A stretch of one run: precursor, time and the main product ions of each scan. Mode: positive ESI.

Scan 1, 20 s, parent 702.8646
strong (>30%): 90.9771 158.9640 226.9512
medium (5-30%): 362.9261
weak (<5%): 294.9438 430.9146

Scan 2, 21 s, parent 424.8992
strong (>30%): 90.9771 220.9380 288.9217
medium (5-30%): 360.8523
weak (<5%): 361.8556

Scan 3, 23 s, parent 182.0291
strong (>30%): 159.0130
medium (5-30%): 113.9639 116.9664 130.9818 131.9740 144.9974 156.9974 159.9691 160.0134
weak (<5%): 161.0092

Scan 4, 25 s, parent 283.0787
strong (>30%): 89.0603 133.0878 268.9305
medium (5-30%): 132.1259 142.1293 164.9221 206.0367 215.0933 239.0925

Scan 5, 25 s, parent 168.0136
strong (>30%): 130.9819 144.9975
medium (5-30%): 84.9602 116.9664 145.9973 146.9931
weak (<5%): 131.9816

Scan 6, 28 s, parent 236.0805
strong (>30%): 155.0702 213.9225 236.0802
medium (5-30%): 84.9607 111.0453 163.0276 169.9351 173.0835 183.9120 201.9230 203.9381 214.0889 214.9265 219.9368 231.9370

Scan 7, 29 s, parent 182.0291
strong (>30%): 113.9640 159.0131
medium (5-30%): 116.9664 130.9819 131.9742 141.9586 144.9974 156.9974 159.9690 160.0135
weak (<5%): 161.0094

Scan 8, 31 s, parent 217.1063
strong (>30%): 111.0443 155.0702 173.0808 217.1053
medium (5-30%): 83.0497 101.0602 129.0547 156.0735 194.9431
weak (<5%): 87.0445 89.0602 127.0754 174.0843 199.0963

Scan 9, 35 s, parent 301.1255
strong (>30%): 301.1256
medium (5-30%): 221.0617
weak (<5%): 84.9613 113.0196 155.0721 186.0925 223.0580

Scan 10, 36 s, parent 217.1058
strong (>30%): 155.0702 217.1052
medium (5-30%): 83.0497 111.0444 129.0546 156.0735 173.0808 194.9434
weak (<5%): 87.0445 89.0601 101.0601 127.0754 174.0846 199.0962

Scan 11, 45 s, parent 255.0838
strong (>30%): 140.0701 213.9259 255.0836
medium (5-30%): 84.9611 89.0610 169.9357 195.1407 200.9218 218.9311 228.9164 231.9366 232.9306 236.9417 239.1518 246.9269
weak (<5%): 103.0765 201.9243 250.9425

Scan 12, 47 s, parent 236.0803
strong (>30%): 213.9225
medium (5-30%): 111.0455 155.0704 163.0301 169.9350 173.0836 183.9120 185.9306 201.9226 203.9415 214.0893 214.9268 219.9332 231.9368

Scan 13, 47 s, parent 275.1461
strong (>30%): 84.9609 87.0451 88.0408 161.8608 191.0526 215.9035 234.9535 251.8568 252.8797 253.8823

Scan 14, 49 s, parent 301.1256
strong (>30%): 301.1255
medium (5-30%): 221.0586 223.0595
weak (<5%): 145.1563 155.0716 169.8333 186.0915 278.8997

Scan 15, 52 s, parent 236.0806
strong (>30%): 213.9224
medium (5-30%): 111.0455 155.0701 163.0301 169.9350 173.0832 183.9147 193.0994 201.9222 203.9384 214.0888 214.9261 219.9334 231.9368 236.0807
weak (<5%): 185.9297

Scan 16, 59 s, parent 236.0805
strong (>30%): 213.9225
medium (5-30%): 84.9611 155.0703 163.0300 169.9329 173.0833 177.0567 183.9148 185.9304 193.1003 201.9227 203.9383 214.0888 214.9263 219.9364 231.9327 236.0802
weak (<5%): 181.0646

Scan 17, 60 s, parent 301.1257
strong (>30%): 301.1256
weak (<5%): 84.9612 101.0054 193.1667

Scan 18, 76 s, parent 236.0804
strong (>30%): 213.9225 236.0801
medium (5-30%): 84.9611 111.0458 155.0703 163.0299 169.9351 173.0833 183.9123 201.9225 203.9387 214.0888 214.9260 219.9367 231.9329

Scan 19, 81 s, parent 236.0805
strong (>30%): 213.9224 236.0803
medium (5-30%): 84.9610 155.0724 163.0278 169.9327 173.0832 183.9119 201.9228 203.9384 214.0888 214.9259 219.9367 231.9334
weak (<5%): 185.9299

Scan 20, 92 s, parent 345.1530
strong (>30%): 345.1520
medium (5-30%): 155.0723 173.0826 322.8656
weak (<5%): 77.9185 288.2940

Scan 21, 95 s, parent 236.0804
strong (>30%): 213.9225
medium (5-30%): 111.0456 155.0702 163.0300 169.9329 173.0810 177.0571 183.9120 193.0993 201.9259 203.9413 214.0890 214.9264 219.9368 231.9329 236.0807
weak (<5%): 83.0501 185.9291

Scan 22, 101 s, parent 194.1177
strong (>30%): 135.0461 194.1208
medium (5-30%): 89.0613 136.0494
weak (<5%): 107.0509 109.9605 170.9760

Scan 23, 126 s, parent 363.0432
strong (>30%): 335.0547 353.0592 363.0427
medium (5-30%): 84.9615 149.0248 208.0422 226.0532 278.0158 317.0416 354.0670
weak (<5%): 123.8896 192.1355 198.0562 303.0850 344.0629

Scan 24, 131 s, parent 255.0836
strong (>30%): 140.0682
medium (5-30%): 155.0724 234.9514
weak (<5%): 84.9610 87.0453 141.0729

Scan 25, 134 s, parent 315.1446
strong (>30%): 122.0602 139.0865 156.0112 271.0314
medium (5-30%): 103.0763 108.0458 140.0910 151.0890 315.1441
weak (<5%): 177.0676 272.0385

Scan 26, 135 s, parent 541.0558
strong (>30%): 156.0112 271.0316
medium (5-30%): 92.0510 108.0449 157.0167 272.0388

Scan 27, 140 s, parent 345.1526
strong (>30%): 123.0934 345.1519
medium (5-30%): 111.0453 151.0876 155.0722 173.0833 250.9419
weak (<5%): 299.1562

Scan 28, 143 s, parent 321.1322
strong (>30%): 321.1318
medium (5-30%): 155.0705 173.0809 199.0482 217.1069
weak (<5%): 111.0455 145.0755 173.0685 199.0986 204.0464 261.1365

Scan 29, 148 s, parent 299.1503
strong (>30%): 123.0918 151.0865 184.0061
medium (5-30%): 93.0349 106.0653 108.0686 116.0281 120.0459 124.0954 136.0391 148.0505
weak (<5%): 124.0773 138.0550 149.0731 185.0121 299.1542

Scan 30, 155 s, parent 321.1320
strong (>30%): 155.0702 173.0834 217.1068 321.1317
medium (5-30%): 111.0455 261.1367
weak (<5%): 87.0453 129.0560 145.0746 199.0488 199.0982

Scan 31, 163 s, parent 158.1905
strong (>30%): 125.0026 128.9508 158.1902
medium (5-30%): 88.9689 90.9482 97.0080 106.9922 107.9507 113.9638 125.9611 131.9743 135.9453 146.9612 153.9558
weak (<5%): 78.9976 89.9402 108.9585 114.9717

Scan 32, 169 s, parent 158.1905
strong (>30%): 125.0026 158.1903
medium (5-30%): 88.9689 90.9482 97.0080 106.9922 113.9640 125.9611 128.9508 135.9453 146.9613 153.9559
weak (<5%): 78.9977 107.9508 108.9584 114.9717 131.9743

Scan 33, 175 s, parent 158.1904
strong (>30%): 125.0026 128.9508 146.9613 158.1903
medium (5-30%): 78.9976 88.9690 90.9482 97.0080 106.9923 107.9507 113.9639 125.9611 131.9742 135.9453 153.9558
weak (<5%): 108.9585 114.9716

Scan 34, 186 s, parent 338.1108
strong (>30%): 338.1106
medium (5-30%): 87.0452 199.0478
weak (<5%): 101.9169 162.0542

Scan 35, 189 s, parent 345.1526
strong (>30%): 151.0887 345.1520
medium (5-30%): 123.0927 152.0914 155.0724 173.0836 327.1499
weak (<5%): 111.0455 250.9410

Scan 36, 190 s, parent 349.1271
strong (>30%): 349.1266
medium (5-30%): 173.0684
weak (<5%): 174.0723 199.0475

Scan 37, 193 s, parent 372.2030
strong (>30%): 151.0865
medium (5-30%): 140.0680 327.1437

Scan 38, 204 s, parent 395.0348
strong (>30%): 367.0380 385.0484
medium (5-30%): 368.0472 370.0316 385.0021 386.0503

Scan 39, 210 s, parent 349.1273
strong (>30%): 349.1273
medium (5-30%): 90.9781 173.0707
weak (<5%): 155.0720 173.0835

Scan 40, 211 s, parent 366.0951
strong (>30%): 366.0944
medium (5-30%): 80.3299 83.8518 155.0720 263.8156

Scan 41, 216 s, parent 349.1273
strong (>30%): 349.1268
medium (5-30%): 155.0713 173.0705 173.0836
weak (<5%): 90.9778 140.0695 149.0584 173.0567 294.2252 313.2822

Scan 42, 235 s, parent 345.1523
strong (>30%): 345.1519
medium (5-30%): 155.0703 173.0832 217.1101
weak (<5%): 123.0923 140.8585 175.0697 232.9325 250.9421 300.2273 305.8619

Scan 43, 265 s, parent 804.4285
strong (>30%): 135.0803 804.4292
medium (5-30%): 100.0768 209.1198 223.1487 225.0183 446.2553 452.4984 581.5593 651.7286

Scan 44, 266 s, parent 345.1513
strong (>30%): 345.1519
medium (5-30%): 111.0454 155.0705 173.0832 217.1099 232.9306
weak (<5%): 78.9272 100.9548 105.9616 250.9417

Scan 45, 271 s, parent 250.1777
strong (>30%): 250.1774
medium (5-30%): 84.9608 87.0451 193.0638
weak (<5%): 104.1080 123.1182 129.0558 173.0819 175.0520 203.9398 208.9463 217.1088 226.9568

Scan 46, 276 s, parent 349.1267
strong (>30%): 349.1268
medium (5-30%): 90.9773 113.0613 155.0715 173.0704 217.1111
weak (<5%): 173.0834 215.8023 238.9252

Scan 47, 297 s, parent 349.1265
strong (>30%): 349.1271
medium (5-30%): 90.9781 155.0712 173.0706
weak (<5%): 115.1405 173.0838 232.9305 278.9092 281.2124 282.9075 300.9180

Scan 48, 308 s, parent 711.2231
strong (>30%): 398.0907 416.1012
medium (5-30%): 316.0853 334.0958 370.0595 399.0939 417.1049

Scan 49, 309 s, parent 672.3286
strong (>30%): 268.0964 286.1069 314.1381
medium (5-30%): 269.0999 287.1102 315.1416

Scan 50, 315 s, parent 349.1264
strong (>30%): 349.1268
medium (5-30%): 90.9775 155.0711 173.0710
weak (<5%): 80.0616 121.0414 217.1080 232.9312

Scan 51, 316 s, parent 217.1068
strong (>30%): 111.0459 155.0726 173.0836 217.1104
medium (5-30%): 83.0507 89.0613 101.0614 129.0566 156.0763 172.1360 174.0871 199.0999
weak (<5%): 83.0871 87.0456 112.0492 127.0774

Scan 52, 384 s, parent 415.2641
strong (>30%): 119.0857 155.0724 173.0831
medium (5-30%): 89.0607 111.0452 120.0898 140.0702 217.1090 350.8440

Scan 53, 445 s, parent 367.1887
strong (>30%): 116.9736 151.0886 173.0108 174.9903 177.0058 189.0060 303.1517 305.1421 321.1632 323.1524 339.1684
medium (5-30%): 116.9861 145.0176 158.9974 191.0036 203.0245 303.1890 327.2357

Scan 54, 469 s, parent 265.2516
strong (>30%): 81.0705 83.0861 95.0860 97.1017 109.1015 121.1014 135.1172 220.9059 247.2463
medium (5-30%): 85.1027 93.0710 107.0865 111.1183 123.1186 137.1339 149.1349 165.1653 238.9196

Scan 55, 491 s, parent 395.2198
strong (>30%): 173.0109 174.9925 177.0058 189.0056 331.1776 333.1737 349.1886
medium (5-30%): 89.0612 116.9722 145.0159 158.9970 191.0037 203.0216 313.1682 332.1819 350.1917 351.1841 367.1980

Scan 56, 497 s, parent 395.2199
strong (>30%): 116.9722 173.0107 174.9924 177.0081 189.0056 331.1775 333.1729 349.1883 351.1833
medium (5-30%): 116.9861 158.9951 187.0289 191.0038 199.0264 203.0210 313.1669 332.1808 367.1980

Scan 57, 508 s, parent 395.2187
strong (>30%): 111.0807 116.9736 158.9953 173.0132 174.9924 177.0083 189.0056 331.1778 333.1798 349.1885 351.1841
medium (5-30%): 175.0082 191.0039 203.0209 313.1726 332.1797 350.1909 367.1982

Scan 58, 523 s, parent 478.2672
strong (>30%): 98.9846 155.0705
medium (5-30%): 200.2392 217.1098 242.2858 411.1641 433.2081
weak (<5%): 173.0844 184.8899 435.2191

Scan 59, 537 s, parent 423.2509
strong (>30%): 173.0107 174.9901 177.0080 189.0056 341.1980 359.2091 361.2042 377.2193
medium (5-30%): 116.9721 116.9846 145.0158 158.9950 185.0134 187.0291 203.0209 360.2113 378.2225 379.2148

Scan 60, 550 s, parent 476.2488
strong (>30%): 155.0701 200.2371
medium (5-30%): 87.0930 90.9778 111.0451 173.0824 201.2437 217.1090 242.2867 431.3553 433.2150 434.2151
weak (<5%): 166.1509

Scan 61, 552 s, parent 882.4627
strong (>30%): 103.0757
medium (5-30%): 89.0610 95.0173 104.0799 133.0877 147.0491 147.1015 225.0461

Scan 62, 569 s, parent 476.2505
strong (>30%): 155.0702 200.2371 433.2050
medium (5-30%): 85.0771 98.9855 173.0834 201.2422 217.1099 389.1874
weak (<5%): 87.0929 89.0614 467.8124

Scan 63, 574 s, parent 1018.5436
strong (>30%): 103.0757
medium (5-30%): 89.0611 95.0164 104.0791 133.0877 147.0492 147.1035 225.0462
weak (<5%): 299.0668

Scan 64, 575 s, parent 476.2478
strong (>30%): 155.0704 200.2404 433.2080
medium (5-30%): 87.0927 111.0453 173.0836 201.2437 217.1089 389.1861
weak (<5%): 89.0610 153.1297

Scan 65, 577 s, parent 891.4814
strong (>30%): 103.0757
medium (5-30%): 89.0602 95.0164 147.0493 147.1014 225.0463 299.0664
weak (<5%): 87.0454 104.0803 133.0877

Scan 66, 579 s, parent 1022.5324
strong (>30%): 103.0757
medium (5-30%): 89.0603 95.0163 133.0860 147.0491 147.1015 225.0466
weak (<5%): 87.0447 91.0579 104.0804 299.0619

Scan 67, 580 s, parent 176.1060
strong (>30%): 82.0531 134.0713 135.0791 176.1058
medium (5-30%): 93.0452 94.0530 95.0609 108.0685 110.0716 120.0558 122.0715 136.0742 136.0862 137.0822 153.0896 161.0820
weak (<5%): 83.0610 149.0822

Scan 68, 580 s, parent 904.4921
strong (>30%): 103.0757
medium (5-30%): 89.0602 91.0580 95.0173 104.0803 133.0876 147.0475 147.1015 225.0463 299.0668
weak (<5%): 87.0456

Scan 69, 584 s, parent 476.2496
strong (>30%): 98.9846
medium (5-30%): 155.0702 173.0831 200.2373 433.2058

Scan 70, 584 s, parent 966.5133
strong (>30%): 103.0757
medium (5-30%): 89.0603 95.0164 104.0802 133.0876 147.0471 147.1015 225.0424 299.0609

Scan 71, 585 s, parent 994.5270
strong (>30%): 103.0757
medium (5-30%): 89.0602 95.0166 104.0803 133.0876 147.0470 147.1016
weak (<5%): 87.0445 91.0588 225.0431 299.0670

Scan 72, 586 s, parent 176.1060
strong (>30%): 134.0713 135.0791 176.1057
medium (5-30%): 82.0531 93.0452 94.0530 95.0608 108.0685 110.0716 120.0558 122.0714 136.0742 136.0862 137.0822 149.0819 153.0895 161.0820
weak (<5%): 83.0609

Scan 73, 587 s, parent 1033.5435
strong (>30%): 103.0757
medium (5-30%): 89.0602 95.0174 104.0803 133.0860 147.0491 147.1016
weak (<5%): 87.0453 225.0463 299.0675

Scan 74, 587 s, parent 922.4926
strong (>30%): 103.0757
medium (5-30%): 89.0612 91.0580 95.0174 104.0804 133.0876 147.0491 147.1036 225.0462

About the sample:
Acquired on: Q Exactive
Preparation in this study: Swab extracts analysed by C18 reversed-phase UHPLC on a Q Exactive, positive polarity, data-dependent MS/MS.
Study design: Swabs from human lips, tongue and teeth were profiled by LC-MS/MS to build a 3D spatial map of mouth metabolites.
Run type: standard
Method: C18 RP-UHPLC, Q Exactive, positive mode
Project: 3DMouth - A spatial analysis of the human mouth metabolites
